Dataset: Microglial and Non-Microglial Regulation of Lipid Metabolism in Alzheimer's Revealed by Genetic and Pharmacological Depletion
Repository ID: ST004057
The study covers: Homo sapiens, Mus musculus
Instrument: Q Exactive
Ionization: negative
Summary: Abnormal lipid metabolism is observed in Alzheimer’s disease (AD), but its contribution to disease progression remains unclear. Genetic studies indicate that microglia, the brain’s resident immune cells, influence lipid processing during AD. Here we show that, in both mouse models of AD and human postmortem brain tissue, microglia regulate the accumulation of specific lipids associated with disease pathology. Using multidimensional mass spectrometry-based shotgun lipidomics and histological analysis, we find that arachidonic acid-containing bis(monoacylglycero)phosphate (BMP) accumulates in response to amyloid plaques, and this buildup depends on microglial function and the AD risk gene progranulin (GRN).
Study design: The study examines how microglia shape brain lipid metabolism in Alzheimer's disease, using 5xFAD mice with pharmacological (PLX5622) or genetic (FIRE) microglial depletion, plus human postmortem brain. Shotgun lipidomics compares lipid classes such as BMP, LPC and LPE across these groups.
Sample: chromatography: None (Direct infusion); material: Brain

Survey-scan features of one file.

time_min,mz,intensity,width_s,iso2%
0.27,530.970,8.5e4,8,-
0.29,922.605,1.1e5,28,-
0.29,788.822,9.9e4,25,-
0.29,908.637,8.9e4,8,-
0.29,588.500,8.4e4,6,-
0.30,779.559,3.0e5,26,-
0.30,787.851,2.1e5,24,-
0.30,776.939,1.7e5,26,-
0.30,784.483,1.2e5,18,-
0.30,848.591,1.2e5,23,-
0.30,820.462,1.2e5,28,-
0.30,686.854,3.3e5,25,-
0.30,631.504,3.1e5,26,-
0.30,827.491,2.7e5,34,-
0.30,799.560,2.5e5,34,-
0.30,760.945,1.7e5,26,-
0.30,810.941,1.7e5,23,-
0.30,881.514,1.4e5,19,-
0.30,801.499,1.3e5,25,-
0.30,902.517,1.2e5,15,-
0.30,658.523,1.2e5,24,-
0.30,976.925,1.1e5,29,-
0.30,502.322,1.1e5,12,-
0.30,800.686,1.1e5,6,-
0.30,745.664,9.9e4,12,-
0.30,657.592,9.9e4,5,-
0.30,886.919,9.1e4,4,-
0.30,893.580,8.9e4,5,-
0.30,699.603,8.6e4,3,-
0.30,842.587,8.4e4,6,-
0.30,588.953,8.0e4,5,-
0.30,732.642,8.0e4,7,-
0.31,748.636,8.6e4,5,-
0.31,561.426,7.6e4,3,-
0.36,798.555,2.8e5,12,-
0.36,892.925,1.3e5,17,-
0.36,942.922,1.1e5,14,-
0.36,893.580,9.9e4,3,-
0.36,685.587,9.3e4,9,-
0.36,754.494,9.0e4,4,-
0.36,532.295,8.2e4,4,-
0.36,781.512,8.1e4,6,-
0.36,631.485,7.8e4,6,-
0.36,699.622,7.5e4,7,-
0.36,878.518,6.7e4,9,-
0.36,787.711,6.7e4,5,-
0.37,854.516,1.4e5,27,-
0.37,740.497,8.7e4,23,-
0.37,910.934,8.3e4,9,-
0.37,910.460,7.4e4,12,-
0.37,770.712,7.0e4,6,-
0.37,846.498,1.3e5,27,-
0.37,642.944,9.0e4,5,-
0.37,592.486,8.7e4,7,-
0.37,921.612,7.8e4,7,-
0.37,946.577,7.3e4,3,-
0.37,788.686,7.2e4,4,-
0.37,851.609,6.9e4,4,-
0.37,833.642,6.8e4,9,-
0.37,921.845,6.0e4,7,-
0.38,793.555,7.2e4,4,-
0.39,769.566,9.0e4,25,-
0.39,544.447,8.2e4,15,-
0.39,733.627,7.8e4,6,-
0.39,675.585,7.8e4,7,-
0.39,781.473,6.1e4,5,-
0.40,850.520,7.0e4,5,-
0.42,755.575,9.5e4,23,-
0.43,713.619,7.9e4,10,-
0.45,704.610,6.1e4,4,-
0.47,757.591,6.9e4,8,-
0.48,717.633,7.3e4,6,-
0.49,832.514,8.5e4,21,-
0.49,878.493,8.5e4,13,-
0.49,741.650,8.5e4,4,-
0.49,874.485,7.9e4,14,-
0.49,602.516,7.1e4,5,-
0.49,877.623,6.9e4,7,-
0.50,808.559,8.7e4,19,-
0.50,687.622,8.5e4,12,-
0.50,772.692,7.9e4,4,-
0.50,902.518,7.2e4,5,-
0.50,910.547,7.1e4,3,-
0.50,702.542,6.6e4,6,-
0.50,752.555,6.3e4,3,-
0.52,709.454,1.1e5,8,-
0.52,694.953,1.1e5,27,-
0.52,838.632,1.1e5,8,-
0.52,672.603,9.8e4,4,-
0.52,822.558,9.4e4,8,-
0.53,826.936,1.9e5,12,-
0.53,942.922,1.2e5,6,-
0.53,642.961,1.2e5,6,-
0.53,859.520,1.1e5,7,-
0.53,506.322,9.9e4,16,-
0.53,657.575,9.2e4,12,-
0.53,659.590,8.9e4,6,-
0.53,793.555,8.6e4,11,-
0.53,812.722,8.5e4,9,-
0.53,769.392,7.7e4,27,-
0.53,876.583,7.6e4,12,-
0.53,830.481,7.5e4,12,-
0.53,588.500,7.5e4,11,-
0.53,643.577,7.0e4,3,-
0.55,864.565,7.0e4,3,-
0.55,807.569,6.2e4,6,-
0.56,798.555,3.2e5,15,-
0.56,713.637,1.0e5,4,-
0.56,859.622,9.3e4,16,-
0.56,500.325,9.1e4,12,-
0.56,684.584,8.6e4,19,-
0.56,644.571,8.0e4,4,-
0.56,850.518,7.9e4,6,-
0.56,878.518,7.6e4,3,-
0.56,910.934,7.5e4,11,-
0.56,779.477,7.4e4,7,-
0.56,546.311,7.0e4,6,-
0.56,558.330,6.1e4,6,-
0.57,752.546,1.0e5,2,-
0.57,895.483,7.4e4,4,-
0.61,912.456,6.9e4,7,-
0.63,588.953,7.3e4,4,-
0.63,658.956,6.4e4,3,-
0.65,690.577,8.5e4,13,-
0.65,558.462,7.8e4,17,-
0.65,692.957,6.3e4,10,-
0.67,644.571,7.2e4,6,-
0.67,574.494,6.7e4,3,-
0.67,769.498,6.6e4,5,-
0.67,630.520,6.1e4,12,-
0.68,748.523,2.9e5,12,-
0.68,787.526,2.2e5,24,-
0.68,821.853,1.2e5,4,-
0.68,908.637,8.9e4,8,-
0.68,861.592,8.6e4,8,-
0.68,726.650,8.5e4,6,-
0.68,792.564,8.5e4,6,-
0.68,842.586,8.5e4,8,-
0.68,715.653,7.9e4,8,-
0.68,532.296,7.8e4,7,-
0.68,760.581,7.5e4,8,-
0.68,830.481,7.3e4,7,-
0.68,730.626,7.2e4,12,-
0.68,872.634,7.2e4,8,-
0.68,746.621,7.2e4,5,-
0.68,545.318,6.9e4,4,-
0.68,809.587,6.8e4,6,-
0.68,721.500,6.8e4,10,-
0.68,807.569,6.7e4,6,-
0.68,502.322,6.2e4,5,-
0.68,659.590,6.1e4,7,-
0.69,822.559,9.9e4,6,-
0.69,757.591,8.2e4,12,-
0.69,944.507,6.9e4,16,-
0.69,591.473,6.7e4,9,-
0.70,740.496,8.8e4,4,-
0.70,781.556,8.1e4,8,-
0.70,902.517,6.9e4,7,-
0.70,874.486,6.5e4,18,-
0.70,500.325,6.4e4,17,-
0.71,559.950,6.4e4,4,-
0.80,850.567,7.6e4,6,-
0.80,859.622,6.8e4,9,-
0.80,574.494,6.4e4,4,-
0.80,903.601,6.3e4,19,-
0.81,681.440,8.5e4,4,-
0.81,960.931,8.4e4,12,-
0.81,568.436,7.2e4,5,-
0.81,814.512,6.8e4,3,-
0.82,776.545,1.3e5,7,-
0.82,872.590,7.8e4,6,-
0.82,509.953,7.0e4,5,-
0.88,798.554,2.4e5,7,-
0.88,502.322,1.0e5,4,-
0.88,910.934,8.5e4,15,-
0.88,606.484,7.6e4,19,-
0.88,772.692,7.4e4,7,-
0.88,754.493,6.7e4,17,-
0.88,742.680,6.6e4,16,-
0.88,609.947,6.2e4,8,-
0.88,876.525,6.2e4,12,-
0.88,758.566,6.0e4,4,-
0.89,592.964,6.5e4,8,-
0.90,895.483,6.8e4,14,-
0.96,781.511,6.4e4,11,-
0.99,798.555,2.0e5,8,-
0.99,886.919,8.5e4,10,-
0.99,872.589,7.7e4,34,-
0.99,559.950,6.2e4,5,-
1.01,602.489,6.4e4,12,-
1.02,747.643,6.9e4,17,-
1.02,730.626,6.7e4,13,-
1.05,672.877,6.3e4,18,-
1.07,798.555,1.7e5,7,-
1.07,744.661,8.2e4,10,-
1.07,946.577,7.5e4,3,-
1.07,850.519,6.2e4,25,-
1.10,822.558,9.4e4,21,-
1.10,702.541,6.2e4,5,-
1.16,838.624,1.1e5,30,-
1.16,876.583,6.9e4,30,-
1.16,859.622,6.4e4,20,-
1.19,776.546,1.5e5,6,-
1.19,830.482,7.4e4,35,-
1.19,903.601,6.8e4,8,-
1.19,702.595,6.2e4,9,-
1.20,870.925,7.4e4,18,-
1.20,620.942,6.5e4,4,-
1.20,804.934,6.4e4,14,-
1.20,644.956,6.2e4,5,-
1.20,742.681,6.1e4,7,-
1.22,721.500,7.1e4,21,-
1.22,910.548,6.6e4,28,-
1.23,781.556,8.1e4,22,-
1.23,895.483,7.5e4,8,-
1.23,944.507,6.3e4,14,-
1.26,709.940,1.0e5,3,-
1.26,814.512,9.1e4,21,-
1.26,542.949,8.7e4,7,-
1.26,864.565,6.5e4,22,-
1.26,877.622,6.4e4,13,-
1.26,657.575,6.3e4,6,-
1.29,960.931,9.0e4,18,-
1.31,798.555,2.5e5,23,-
1.31,808.559,8.5e4,6,-
1.31,757.590,8.3e4,7,-
1.31,684.584,8.3e4,31,-
1.31,876.525,8.0e4,35,-
1.31,592.946,7.5e4,7,-
1.31,908.920,7.3e4,4,-
1.31,605.470,6.7e4,5,-
1.31,823.540,6.3e4,3,-
1.31,912.456,6.1e4,38,-
1.32,609.947,9.2e4,8,-
1.32,781.512,6.8e4,8,-
1.32,850.518,6.2e4,5,-
1.34,748.524,3.3e5,26,-
1.34,744.661,6.2e4,5,-
1.40,910.934,8.2e4,7,-
1.40,659.944,6.9e4,18,-
1.45,692.939,1.2e5,9,-
1.45,793.555,8.5e4,27,-
1.45,542.949,6.4e4,10,-
1.46,842.587,1.0e5,7,-
1.46,509.953,1.0e5,5,-
1.46,546.311,6.8e4,8,-
1.46,877.623,6.8e4,9,-
1.46,605.470,6.7e4,9,-
1.46,532.296,6.5e4,8,-
1.46,850.518,6.5e4,4,-
1.46,594.960,6.5e4,6,-
1.46,770.932,6.2e4,8,-
1.46,747.432,6.1e4,12,-
1.46,742.645,6.2e4,11,-
1.47,581.431,7.6e4,16,-
1.47,725.935,6.9e4,6,-
1.47,779.477,6.8e4,28,-
1.49,798.556,2.4e5,12,-
1.49,895.577,6.9e4,15,-
1.50,792.565,8.0e4,5,-
1.51,768.513,7.7e4,6,-
1.59,893.580,1.0e5,62,-
1.59,946.577,7.8e4,61,-
1.59,944.507,7.7e4,61,-
1.59,670.588,6.7e4,3,-
1.61,588.953,6.6e4,36,-
1.64,659.517,7.4e4,19,-
1.66,558.330,7.0e4,38,-
1.66,756.660,6.6e4,15,-
1.66,531.302,6.5e4,17,-
1.67,787.526,2.4e5,31,-
1.67,884.444,6.2e4,23,-
1.67,776.546,1.1e5,7,-
1.70,672.877,8.4e4,15,-
1.70,781.512,7.1e4,19,-
1.70,781.556,6.9e4,22,-
1.70,801.481,6.4e4,24,-
1.71,798.555,2.7e5,21,-
1.71,912.456,9.6e4,47,-
1.71,807.569,7.8e4,38,-
1.72,848.651,1.4e5,20,-
1.72,851.609,7.4e4,15,-
1.72,855.520,7.0e4,8,-
1.72,758.566,7.0e4,6,-
1.72,785.486,6.1e4,11,-
1.73,752.556,8.9e4,17,-
1.74,748.523,3.3e5,4,-
1.74,858.654,6.5e4,8,-
1.74,849.593,6.1e4,6,-
1.76,776.477,6.3e4,13,-
1.77,786.522,4.9e5,35,-
1.77,822.558,1.3e5,16,-
1.77,859.621,8.3e4,19,-
1.77,880.608,6.8e4,22,-
1.77,877.623,6.6e4,59,-
1.77,834.575,6.1e4,11,-
1.78,850.518,7.8e4,26,-
1.78,631.485,7.6e4,58,-
1.78,825.928,7.4e4,10,-
1.78,793.553,7.4e4,22,-
1.79,725.934,8.9e4,8,-
1.79,853.842,7.1e4,24,-
1.79,910.934,6.7e4,7,-
1.79,820.602,6.6e4,3,-
1.79,806.499,6.1e4,12,-
1.80,775.931,7.7e4,19,-
1.80,779.477,6.6e4,16,-
1.81,776.547,1.0e5,4,-
1.81,910.460,9.5e4,23,-
1.81,726.453,6.7e4,7,-
1.81,858.924,6.5e4,15,-
1.83,832.515,8.4e4,74,-
1.83,814.512,7.1e4,32,-
1.83,847.502,6.3e4,27,-
1.84,856.495,6.3e4,4,-
1.84,546.311,6.2e4,17,-
1.85,898.485,8.9e4,6,-
1.85,903.601,7.8e4,39,-
1.85,709.940,7.7e4,6,-
1.85,864.564,7.5e4,23,-
1.85,872.634,7.4e4,23,-
1.85,567.443,7.3e4,14,-
1.85,876.525,6.7e4,9,-
1.88,531.302,6.7e4,6,-
1.91,716.593,6.9e4,9,-
1.96,838.631,6.7e4,3,-
1.97,781.556,7.1e4,9,-
2.01,776.545,1.1e5,3,-
2.01,809.588,6.4e4,6,-
2.09,880.607,6.5e4,7,-
2.09,632.445,6.0e4,9,-
2.10,786.522,4.5e5,25,-
2.10,776.555,2.1e5,56,-
2.10,604.948,9.4e4,7,-
2.10,567.443,7.5e4,6,-
2.10,851.493,6.5e4,38,-
2.10,952.928,6.4e4,16,-
2.11,824.527,6.7e4,8,-
2.15,805.471,7.0e4,26,-
2.16,751.425,8.7e4,10,-
2.16,851.609,7.4e4,27,-
2.16,702.540,7.0e4,25,-
2.16,504.955,6.2e4,4,-
2.20,798.555,3.0e5,25,-
2.20,716.593,7.0e4,8,-
2.20,730.562,6.4e4,4,-
2.21,872.516,7.8e4,20,-
2.21,814.719,6.5e4,8,-
2.21,820.539,6.3e4,3,-
2.22,765.537,7.9e4,28,-
2.22,830.624,6.5e4,48,-
2.23,904.513,9.1e4,23,-
2.23,726.452,6.5e4,9,-
2.23,884.445,6.3e4,14,-
2.23,806.499,6.1e4,8,-
2.24,825.928,8.5e4,26,-
2.24,880.607,8.1e4,28,-
2.24,855.520,7.6e4,10,-
2.24,718.532,7.5e4,13,-
2.24,958.916,6.7e4,36,-
2.24,675.938,6.4e4,4,-
2.24,537.265,6.1e4,18,-
2.25,787.525,2.1e5,10,-
2.26,752.556,6.7e4,13,-
2.26,821.465,6.4e4,10,-
2.28,814.512,7.5e4,41,-
2.28,795.530,6.8e4,9,-
2.29,781.556,6.6e4,19,-
2.29,760.582,6.2e4,14,-
2.29,861.592,8.1e4,75,-
2.29,715.563,6.6e4,7,-
2.30,792.565,7.0e4,30,-
2.32,781.473,7.0e4,60,-
2.32,659.517,6.4e4,13,-
2.33,752.845,6.2e4,18,-
2.34,884.444,8.0e4,27,-
2.34,632.445,6.5e4,11,-
2.34,875.924,6.4e4,4,-
2.35,793.554,9.0e4,35,-
2.39,798.555,2.8e5,6,-
2.39,850.520,9.8e4,9,-
2.39,769.499,8.5e4,16,-
2.39,830.482,8.2e4,73,-
2.39,732.551,7.3e4,36,-
2.39,858.924,6.3e4,3,-
2.39,820.539,6.3e4,7,-
2.39,987.916,6.1e4,22,-
2.42,787.526,2.2e5,14,-
2.43,752.556,8.7e4,5,-
2.45,604.948,7.3e4,10,-
2.45,952.928,7.0e4,32,-
2.45,895.483,6.6e4,37,-
2.46,824.527,6.1e4,8,-
2.47,853.842,6.4e4,8,-
2.48,798.553,2.3e5,7,-
2.48,781.512,7.1e4,27,-
2.48,754.512,6.2e4,14,-
2.49,746.556,6.2e4,7,-
2.52,776.477,6.8e4,5,-
2.52,537.265,6.7e4,9,-
